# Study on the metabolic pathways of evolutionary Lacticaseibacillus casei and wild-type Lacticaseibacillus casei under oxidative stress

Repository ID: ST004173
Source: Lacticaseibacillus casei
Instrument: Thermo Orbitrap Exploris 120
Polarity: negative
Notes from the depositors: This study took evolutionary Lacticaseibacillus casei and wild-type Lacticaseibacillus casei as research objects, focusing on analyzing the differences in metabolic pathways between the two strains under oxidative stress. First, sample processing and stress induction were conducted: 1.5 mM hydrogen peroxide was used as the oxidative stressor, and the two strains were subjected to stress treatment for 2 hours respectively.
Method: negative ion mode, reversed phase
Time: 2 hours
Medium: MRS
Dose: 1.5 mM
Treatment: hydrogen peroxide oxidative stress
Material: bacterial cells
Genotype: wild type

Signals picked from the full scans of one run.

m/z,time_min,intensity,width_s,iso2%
891.561,7.28,4.2e5,12,-
707.487,7.29,6.9e5,21,-
118.918,7.29,6.9e5,3,-
197.808,7.30,8.5e5,3,-
75.009,7.30,7.9e5,3,-
195.811,7.30,6.2e5,3,-
199.805,7.30,4.0e5,3,-
153.869,7.30,5.8e5,4,-
155.866,7.30,4.3e5,3,-
354.829,7.30,4.2e5,4,-
328.904,7.31,9.1e5,4,-
234.820,7.31,8.4e5,3,-
867.560,7.31,4.0e5,9,-
286.841,7.31,6.1e5,6,-
89.024,7.32,2.7e6,6,-
75.009,7.32,7.7e5,1,-
476.835,7.32,4.9e5,3,-
835.534,7.32,4.7e5,10,-
236.817,7.32,4.0e5,3,-
478.830,7.32,4.0e5,3,-
116.922,7.32,1.5e6,1,-
645.326,7.32,4.3e5,9,-
377.273,7.33,1.1e6,5,-
260.916,7.33,9.0e5,5,-
100.930,7.33,5.5e5,8,-
100.930,7.33,4.8e5,2,-
104.929,7.34,1.6e6,2,-
408.847,7.34,1.1e6,4,72
558.773,7.34,5.6e5,3,58
332.827,7.35,1.7e6,4,-
334.823,7.35,8.0e5,4,-
440.785,7.35,6.7e5,4,-
442.780,7.35,5.8e5,3,-
636.721,7.35,5.3e5,3,-
100.938,7.35,5.0e5,9,-
298.865,7.35,4.8e5,3,-
482.754,7.35,4.1e5,3,-
490.786,7.35,2.8e6,3,50
344.851,7.35,2.5e6,3,21
488.790,7.35,2.4e6,3,-
330.831,7.35,1.5e6,4,-
366.784,7.35,1.4e6,4,93
148.939,7.35,1.2e6,4,-
638.717,7.35,9.7e5,2,69
90.934,7.35,8.2e5,4,-
130.940,7.35,6.6e5,3,-
480.757,7.35,6.4e5,3,-
296.870,7.35,5.6e5,3,-
556.778,7.35,5.5e5,3,-
494.779,7.35,5.3e5,3,-
514.715,7.35,5.2e5,3,-
150.916,7.35,4.3e5,4,-
136.895,7.36,8.7e5,5,-
150.935,7.36,5.4e5,4,-
516.711,7.36,5.2e5,3,-
196.922,7.36,4.2e5,4,-
362.875,7.36,6.8e5,6,-
337.862,7.36,6.3e5,3,-
89.024,7.37,2.9e6,1,-
104.929,7.37,1.6e6,2,-
189.932,7.37,4.8e5,3,-
174.864,7.37,2.4e6,6,-
176.859,7.37,1.1e6,6,-
220.849,7.37,7.2e5,6,-
700.323,7.38,1.3e6,5,-
189.851,7.38,7.5e5,6,-
128.035,7.38,6.8e5,8,-
711.400,7.38,6.0e5,3,-
118.927,7.38,2.0e6,3,-
923.506,7.38,9.8e5,4,18
118.933,7.38,6.4e5,3,-
709.328,7.38,4.2e5,5,-
320.775,7.38,4.0e5,9,-
324.882,7.38,6.9e5,3,-
187.942,7.38,4.8e5,15,-
710.393,7.38,4.6e5,4,-
470.818,7.38,4.4e5,2,-
322.887,7.39,1.8e6,3,-
231.932,7.39,1.9e6,21,-
348.812,7.39,7.4e5,3,37
304.914,7.40,1.1e6,3,-
247.886,7.40,4.8e5,5,-
146.961,7.40,7.6e5,3,-
268.869,7.40,4.6e5,3,-
318.817,7.41,1.2e6,5,-
164.927,7.41,5.9e5,4,-
200.881,7.41,4.8e5,4,-
297.153,7.41,5.9e5,9,-
191.946,7.41,4.1e5,4,-
170.833,7.42,1.5e6,3,-
172.830,7.42,8.8e5,3,-
168.836,7.42,7.8e5,3,-
257.857,7.42,7.6e5,9,-
236.858,7.42,5.9e5,5,-
205.840,7.42,4.9e5,4,-
132.900,7.42,4.7e5,7,-
98.939,7.42,2.1e6,2,-
135.895,7.42,1.0e6,7,-
300.806,7.42,6.6e5,5,-
208.825,7.43,8.6e5,12,-
207.837,7.43,5.4e5,4,-
88.004,7.43,4.0e5,8,-
87.009,7.44,1.4e6,6,-
153.869,7.44,1.1e6,4,-
253.794,7.44,1.0e6,5,-
155.866,7.44,7.0e5,10,-
169.834,7.44,4.1e5,10,-
281.764,7.45,8.8e5,6,-
255.791,7.45,7.4e5,4,-
308.750,7.45,6.0e5,5,-
210.821,7.45,4.8e5,8,-
277.770,7.45,2.5e6,6,91
241.793,7.45,1.3e6,8,-
342.719,7.45,6.2e5,4,-
293.741,7.45,5.3e5,3,-
390.747,7.45,4.4e5,5,-
310.747,7.45,3.9e5,5,-
136.892,7.46,2.9e6,5,-
243.791,7.46,7.8e5,8,-
301.727,7.46,5.4e5,3,-
238.836,7.46,4.7e5,6,-
75.009,7.46,2.0e6,7,-
199.851,7.46,1.6e6,6,-
87.009,7.46,1.6e6,2,-
237.817,7.46,7.2e5,3,-
257.847,7.46,4.0e5,5,-
341.719,7.47,2.0e6,5,-
441.644,7.47,1.0e6,3,65
232.826,7.47,9.4e5,3,-
161.914,7.47,8.7e5,5,-
244.849,7.47,5.6e5,7,-
397.707,7.47,5.0e5,3,-
212.911,7.47,4.3e5,7,-
137.892,7.47,4.2e5,6,-
236.817,7.47,3.1e6,3,-
218.853,7.47,2.6e6,10,-
399.702,7.47,2.3e6,3,-
235.820,7.47,2.0e6,3,-
416.704,7.47,1.7e6,3,40
256.846,7.47,1.5e6,6,-
314.785,7.47,9.9e5,3,-
438.687,7.47,5.3e5,3,21
84.991,7.47,3.9e5,9,-
299.776,7.47,1.5e6,5,-
201.859,7.47,1.1e6,6,-
400.702,7.47,1.1e6,3,-
91.004,7.47,9.6e5,8,-
338.761,7.47,6.5e5,4,-
198.865,7.47,4.5e5,6,-
343.716,7.48,1.5e6,4,20
261.851,7.48,1.2e6,12,-
162.982,7.48,8.7e5,8,-
116.035,7.50,4.2e5,14,-
101.024,7.53,1.3e6,1,-
255.822,7.54,4.5e5,11,-
129.056,7.55,5.3e5,10,-
131.035,7.55,4.8e5,12,-
75.009,7.56,2.1e6,3,-
87.009,7.56,1.8e6,5,-
115.921,7.56,1.3e6,3,-
117.019,7.56,7.4e5,2,-
113.024,7.56,6.5e5,3,-
163.898,7.57,6.9e5,17,-
113.024,7.58,6.6e5,3,-
129.936,7.58,6.4e5,19,-
119.908,7.58,5.7e5,3,-
257.819,7.58,4.2e5,9,-
101.025,7.61,1.4e6,2,-
131.035,7.61,4.0e5,2,-
173.926,7.61,6.3e5,24,-
119.908,7.61,6.3e5,5,-
75.009,7.62,2.3e6,4,-
87.009,7.62,2.0e6,4,-
117.019,7.62,7.5e5,2,-
117.019,7.65,7.5e5,1,-
129.056,7.68,5.3e5,4,-
117.019,7.69,7.5e5,2,-
118.927,7.69,3.9e5,1,-
101.024,7.70,1.6e6,4,-
75.009,7.71,2.4e6,5,-
129.056,7.72,5.5e5,2,-
117.929,7.72,1.3e6,5,-
117.019,7.72,7.8e5,5,-
129.056,7.74,6.2e5,2,-
75.009,7.77,2.5e6,3,-
87.009,7.77,2.3e6,5,-
131.035,7.77,4.4e5,5,-
75.009,7.79,2.3e6,1,-
101.024,7.79,1.6e6,5,-
112.986,7.79,9.9e5,3,-
101.025,7.79,1.5e6,2,-
75.009,7.80,2.4e6,1,-
117.929,7.80,1.1e6,6,-
129.056,7.80,6.1e5,7,-
96.960,7.81,1.4e6,2,-
117.019,7.81,7.0e5,2,-
113.025,7.82,4.7e5,3,-
112.986,7.83,8.9e5,3,-
117.019,7.83,8.3e5,4,-
101.025,7.85,1.5e6,1,-
113.024,7.86,6.9e5,5,-
75.009,7.86,2.6e6,5,-
145.931,7.86,2.1e6,15,-
96.960,7.88,2.0e6,4,-
112.986,7.89,8.6e5,3,-
117.019,7.90,7.3e5,1,-
75.009,7.91,2.6e6,2,-
117.929,7.91,7.3e5,3,-
96.960,7.92,2.2e6,2,-
117.019,7.93,6.6e5,1,-
117.019,7.95,7.9e5,2,-
96.960,7.95,2.3e6,2,-
113.024,7.95,6.5e5,4,-
117.019,7.97,7.6e5,2,-
